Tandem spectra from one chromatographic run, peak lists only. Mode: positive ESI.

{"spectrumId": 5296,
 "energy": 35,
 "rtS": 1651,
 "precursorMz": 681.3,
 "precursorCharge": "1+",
 "mz": [484.1, 518.1, 526.1, 635.2, 649.1, 663.2],
 "relInt": [45, 40, 47, 50, 204, 999]}

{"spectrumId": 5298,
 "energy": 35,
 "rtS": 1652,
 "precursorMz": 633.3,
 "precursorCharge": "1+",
 "mz": [396.3, 454.3, 470.3, 472.2, 496.3, 498.1, 587.3, 605.1, 615.2],
 "relInt": [20, 31, 23, 29, 182, 23, 240, 534, 999]}

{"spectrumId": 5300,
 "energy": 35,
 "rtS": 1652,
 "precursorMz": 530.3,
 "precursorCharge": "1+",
 "mz": [185.2, 187.2, 191.2, 211.3, 229.2, 247.1, 249.0, 263.2, 264.0, 284.2, 459.2, 477.0, 493.3, 494.1, 495.0, 510.5, 511.2, 512.1, 513.3],
 "relInt": [28, 81, 28, 39, 30, 999, 20, 26, 58, 59, 25, 106, 23, 35, 75, 40, 54, 102, 36]}

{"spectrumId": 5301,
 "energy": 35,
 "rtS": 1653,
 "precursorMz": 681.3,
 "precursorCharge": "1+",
 "mz": [484.2, 518.3, 526.3, 635.3, 649.1, 663.1],
 "relInt": [46, 32, 41, 52, 211, 999]}

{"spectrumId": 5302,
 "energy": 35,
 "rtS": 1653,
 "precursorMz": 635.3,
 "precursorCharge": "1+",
 "mz": [398.2, 468.2, 472.3, 480.3, 498.2, 589.2, 606.5, 607.4, 616.6, 617.3],
 "relInt": [21, 78, 20, 38, 44, 51, 39, 61, 225, 999]}

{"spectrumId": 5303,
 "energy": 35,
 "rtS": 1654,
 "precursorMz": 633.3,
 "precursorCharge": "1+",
 "mz": [396.2, 454.2, 470.2, 472.3, 496.2, 498.2, 587.3, 605.1, 615.1],
 "relInt": [22, 31, 28, 31, 211, 36, 242, 650, 999]}

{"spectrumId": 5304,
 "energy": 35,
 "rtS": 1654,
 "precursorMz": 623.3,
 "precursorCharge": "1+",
 "mz": [293.2, 301.2, 321.2, 339.2, 357.2, 374.5, 375.3, 442.3, 460.3, 468.1, 485.1, 486.3, 561.2, 563.2, 577.2, 579.2, 586.6, 587.3, 595.3, 605.2, 613.6],
 "relInt": [23, 29, 21, 74, 328, 28, 357, 21, 37, 34, 31, 66, 23, 20, 28, 43, 30, 66, 29, 999, 61]}

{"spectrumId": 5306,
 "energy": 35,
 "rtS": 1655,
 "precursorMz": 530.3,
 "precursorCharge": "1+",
 "mz": [185.1, 187.2, 211.2, 229.2, 247.1, 263.9, 265.1, 284.0, 476.4, 477.2, 493.3, 494.9, 510.2, 511.2, 512.2, 513.2],
 "relInt": [25, 77, 33, 29, 999, 35, 28, 45, 21, 71, 30, 98, 39, 85, 105, 51]}

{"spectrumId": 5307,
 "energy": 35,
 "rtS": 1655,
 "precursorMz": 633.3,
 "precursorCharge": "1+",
 "mz": [396.3, 414.2, 454.2, 470.3, 472.2, 496.2, 498.3, 587.2, 597.4, 605.2, 614.6, 615.2],
 "relInt": [34, 24, 36, 28, 43, 249, 21, 324, 24, 854, 112, 999]}

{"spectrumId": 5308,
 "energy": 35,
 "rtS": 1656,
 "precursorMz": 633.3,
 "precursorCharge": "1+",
 "mz": [468.3, 472.2, 480.2, 497.3, 498.2, 589.3, 606.5, 607.4, 617.1],
 "relInt": [62, 23, 28, 23, 42, 38, 59, 53, 999]}

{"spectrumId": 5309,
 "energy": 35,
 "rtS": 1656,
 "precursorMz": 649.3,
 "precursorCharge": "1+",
 "mz": [398.3, 440.2, 458.3, 468.2, 470.2, 484.1, 486.2, 494.2, 512.2, 575.3, 603.2, 613.2, 617.3, 621.1, 631.1],
 "relInt": [25, 25, 25, 63, 51, 201, 356, 49, 113, 87, 149, 23, 48, 654, 999]}

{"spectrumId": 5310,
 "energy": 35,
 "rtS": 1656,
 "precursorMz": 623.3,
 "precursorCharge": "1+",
 "mz": [283.1, 301.1, 339.3, 357.2, 375.1, 444.3, 460.1, 485.3, 486.2, 577.3, 579.4, 587.2, 595.4, 605.2, 614.0],
 "relInt": [22, 34, 61, 261, 250, 22, 31, 26, 45, 42, 39, 77, 25, 999, 61]}

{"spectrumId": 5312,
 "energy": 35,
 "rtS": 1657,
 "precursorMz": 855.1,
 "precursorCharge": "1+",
 "mz": [287.1, 337.2, 365.2, 393.2, 395.2, 403.1, 419.1, 420.1, 421.1, 422.1, 437.1, 438.2, 445.1, 553.1, 637.1, 685.0, 703.2, 704.1, 809.1, 810.3, 811.2, 812.2, 813.2, 827.1, 837.1, 838.1, 839.3, 855.1],
 "relInt": [21, 32, 31, 21, 32, 22, 303, 76, 276, 64, 95, 29, 62, 29, 28, 23, 53, 26, 24, 23, 114, 69, 37, 40, 999, 434, 123, 29]}

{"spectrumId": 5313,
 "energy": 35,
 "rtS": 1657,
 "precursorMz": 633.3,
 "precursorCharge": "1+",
 "mz": [414.3, 454.3, 470.3, 472.2, 496.2, 587.2, 597.3, 605.2, 615.2],
 "relInt": [23, 34, 25, 37, 287, 219, 28, 787, 999]}

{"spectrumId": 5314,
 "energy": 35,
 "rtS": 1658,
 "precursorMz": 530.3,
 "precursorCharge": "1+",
 "mz": [185.1, 187.1, 191.2, 211.2, 229.2, 247.1, 265.1, 393.1, 459.2, 477.1, 494.3, 495.0, 498.1, 511.5, 512.2, 513.1, 520.9],
 "relInt": [54, 116, 34, 66, 69, 999, 176, 38, 23, 66, 64, 101, 76, 37, 172, 30, 24]}

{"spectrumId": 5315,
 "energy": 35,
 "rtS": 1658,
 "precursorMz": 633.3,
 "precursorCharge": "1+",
 "mz": [468.2, 472.2, 480.3, 497.2, 498.3, 589.4, 606.3, 607.3, 617.2, 625.7],
 "relInt": [56, 24, 30, 22, 56, 35, 25, 68, 999, 24]}

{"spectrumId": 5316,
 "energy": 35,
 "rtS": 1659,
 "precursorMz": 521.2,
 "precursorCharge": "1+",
 "mz": [167.0, 195.0, 197.2, 211.2, 213.2, 237.2, 254.2, 255.2, 273.1, 288.9, 291.1, 307.2, 317.2, 341.3, 359.3, 373.3, 374.1, 391.7, 392.4, 435.0, 440.2, 441.3, 458.5, 460.3, 466.8, 475.2, 476.3, 477.3, 483.8, 485.0, 486.2, 502.2, 503.1, 504.2, 507.1, 512.5],
 "relInt": [58, 36, 203, 75, 99, 106, 71, 561, 373, 36, 31, 41, 30, 39, 41, 30, 43, 45, 39, 46, 105, 37, 53, 26, 36, 39, 60, 96, 42, 156, 41, 654, 999, 56, 31, 48]}

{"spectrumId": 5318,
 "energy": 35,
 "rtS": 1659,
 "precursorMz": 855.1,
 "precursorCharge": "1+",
 "mz": [337.1, 365.2, 395.2, 403.1, 419.1, 420.1, 421.2, 422.2, 437.2, 438.1, 445.1, 553.1, 571.1, 637.0, 703.1, 704.2, 795.2, 811.2, 812.2, 813.2, 827.2, 835.2, 837.1, 838.2, 839.3],
 "relInt": [30, 26, 38, 30, 266, 70, 256, 56, 113, 29, 59, 32, 21, 41, 43, 26, 23, 126, 41, 46, 36, 20, 999, 465, 127]}

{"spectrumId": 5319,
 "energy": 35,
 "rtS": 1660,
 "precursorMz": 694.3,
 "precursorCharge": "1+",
 "mz": [225.2, 239.3, 240.1, 253.2, 266.2, 281.2, 299.1, 305.2, 323.2, 340.1, 341.2, 410.3, 428.2, 446.1, 455.2, 529.2, 530.3, 531.5, 545.6, 546.3, 547.0, 553.3, 556.1, 571.3, 588.7, 589.3, 608.4, 631.9, 649.7, 650.3, 657.3, 658.3, 675.3, 676.2, 684.5, 685.2],
 "relInt": [55, 39, 46, 41, 95, 421, 50, 42, 83, 43, 89, 63, 999, 910, 49, 79, 105, 39, 37, 56, 162, 96, 41, 154, 394, 949, 78, 39, 49, 172, 37, 47, 306, 469, 38, 39]}

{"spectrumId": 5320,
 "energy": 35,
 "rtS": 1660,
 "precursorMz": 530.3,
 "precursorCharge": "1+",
 "mz": [173.2, 185.2, 187.3, 191.1, 211.1, 229.1, 247.1, 265.1, 335.1, 393.2, 459.3, 477.0, 494.4, 495.2, 498.1, 511.2, 512.4, 521.0],
 "relInt": [23, 53, 114, 43, 76, 59, 999, 192, 29, 103, 28, 69, 53, 119, 164, 23, 159, 32]}

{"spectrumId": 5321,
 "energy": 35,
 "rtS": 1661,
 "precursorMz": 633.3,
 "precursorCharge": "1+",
 "mz": [277.2, 414.3, 468.2, 470.3, 472.2, 478.2, 496.2, 587.3, 597.3, 605.2, 614.7, 615.3, 623.9],
 "relInt": [61, 52, 25, 87, 27, 65, 999, 202, 37, 620, 209, 937, 37]}

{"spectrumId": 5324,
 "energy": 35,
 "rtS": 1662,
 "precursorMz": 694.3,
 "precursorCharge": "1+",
 "mz": [240.2, 266.3, 281.2, 299.3, 323.3, 340.3, 341.2, 407.1, 410.3, 428.2, 429.2, 446.1, 447.2, 511.3, 529.2, 530.3, 545.3, 546.0, 546.8, 553.2, 570.6, 571.2, 587.7, 589.1, 590.2, 608.6, 648.7, 650.3, 651.3, 674.3, 675.4, 676.2, 677.3, 683.3],
 "relInt": [26, 26, 346, 42, 32, 22, 42, 22, 35, 652, 71, 439, 39, 28, 125, 54, 58, 54, 397, 59, 33, 142, 32, 999, 80, 22, 20, 48, 37, 99, 116, 182, 73, 24]}

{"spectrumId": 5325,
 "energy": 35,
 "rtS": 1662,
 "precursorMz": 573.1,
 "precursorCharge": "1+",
 "mz": [437.1, 531.0, 555.2],
 "relInt": [999, 24, 26]}

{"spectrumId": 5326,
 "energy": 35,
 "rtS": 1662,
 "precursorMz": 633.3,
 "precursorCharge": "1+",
 "mz": [277.1, 414.2, 454.2, 470.2, 478.3, 496.2, 587.3, 605.1, 615.1],
 "relInt": [47, 56, 21, 73, 42, 999, 126, 361, 876]}

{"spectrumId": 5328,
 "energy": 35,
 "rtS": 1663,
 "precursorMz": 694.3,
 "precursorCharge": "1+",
 "mz": [266.0, 267.2, 281.3, 282.2, 305.2, 306.1, 322.4, 340.2, 341.3, 410.1, 411.2, 428.2, 429.3, 446.2, 447.2, 456.3, 529.1, 547.5, 548.4, 553.5, 554.3, 558.1, 571.6, 572.3, 589.1, 590.1, 609.3, 647.9, 650.5, 651.3, 659.3, 666.7, 675.6, 676.5, 677.3, 685.9],
 "relInt": [95, 46, 121, 118, 32, 30, 28, 45, 58, 35, 33, 373, 527, 191, 237, 41, 45, 78, 36, 37, 34, 31, 45, 138, 154, 999, 128, 30, 148, 281, 64, 30, 38, 180, 515, 65]}

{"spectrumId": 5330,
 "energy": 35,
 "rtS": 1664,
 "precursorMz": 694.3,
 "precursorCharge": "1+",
 "mz": [225.3, 266.1, 281.2, 299.2, 323.2, 340.2, 341.3, 428.2, 429.3, 446.1, 455.2, 528.7, 529.3, 530.4, 545.3, 545.9, 546.7, 553.2, 571.1, 589.1, 590.3, 649.3, 650.3, 651.3, 674.1, 675.2, 676.2, 677.4, 684.3],
 "relInt": [27, 40, 293, 50, 25, 31, 41, 469, 53, 366, 34, 29, 52, 24, 34, 60, 313, 80, 140, 999, 56, 25, 56, 42, 65, 78, 211, 76, 38]}

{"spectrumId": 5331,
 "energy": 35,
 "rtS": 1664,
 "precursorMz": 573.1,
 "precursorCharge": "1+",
 "mz": [437.1, 531.1, 555.2],
 "relInt": [999, 23, 23]}

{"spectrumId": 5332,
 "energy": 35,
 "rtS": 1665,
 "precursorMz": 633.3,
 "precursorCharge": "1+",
 "mz": [277.2, 396.3, 414.2, 466.2, 470.2, 478.3, 480.1, 496.1, 587.2, 597.2, 605.2, 614.6, 615.2],
 "relInt": [40, 54, 47, 20, 53, 46, 27, 852, 108, 28, 299, 171, 999]}

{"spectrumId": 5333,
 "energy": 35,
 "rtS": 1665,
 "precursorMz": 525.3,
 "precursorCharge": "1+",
 "mz": [159.3, 165.2, 171.2, 175.2, 179.2, 185.1, 189.2, 193.2, 199.2, 201.2, 203.0, 217.2, 241.2, 259.2, 261.2, 277.2, 301.2, 387.1, 395.3, 481.2, 488.3, 489.3, 506.2, 507.2, 515.6],
 "relInt": [21, 34, 39, 23, 30, 89, 22, 36, 75, 83, 36, 24, 98, 999, 23, 129, 24, 20, 21, 22, 22, 51, 53, 145, 20]}

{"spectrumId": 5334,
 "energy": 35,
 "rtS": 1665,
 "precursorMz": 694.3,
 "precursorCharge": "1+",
 "mz": [266.2, 267.1, 281.1, 282.2, 299.8, 324.3, 341.4, 428.3, 429.2, 446.0, 446.6, 447.3, 527.2, 532.5, 546.8, 547.5, 550.5, 553.6, 558.3, 571.2, 572.2, 589.4, 590.3, 609.1, 619.3, 651.2, 659.2, 663.3, 667.4, 668.2, 673.4, 676.3, 677.1, 678.3, 679.4, 686.0],
 "relInt": [102, 51, 143, 225, 70, 63, 46, 430, 565, 151, 141, 297, 60, 61, 100, 152, 44, 76, 91, 77, 188, 432, 862, 71, 50, 233, 116, 76, 65, 52, 48, 134, 999, 55, 48, 101]}

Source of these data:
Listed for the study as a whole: Physcomitrium patens, blank sample
Acquired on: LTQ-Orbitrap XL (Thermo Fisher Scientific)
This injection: treatment: control; organism: Physcomitrium patens; tissue: gametophore; strain: Gransden
Study: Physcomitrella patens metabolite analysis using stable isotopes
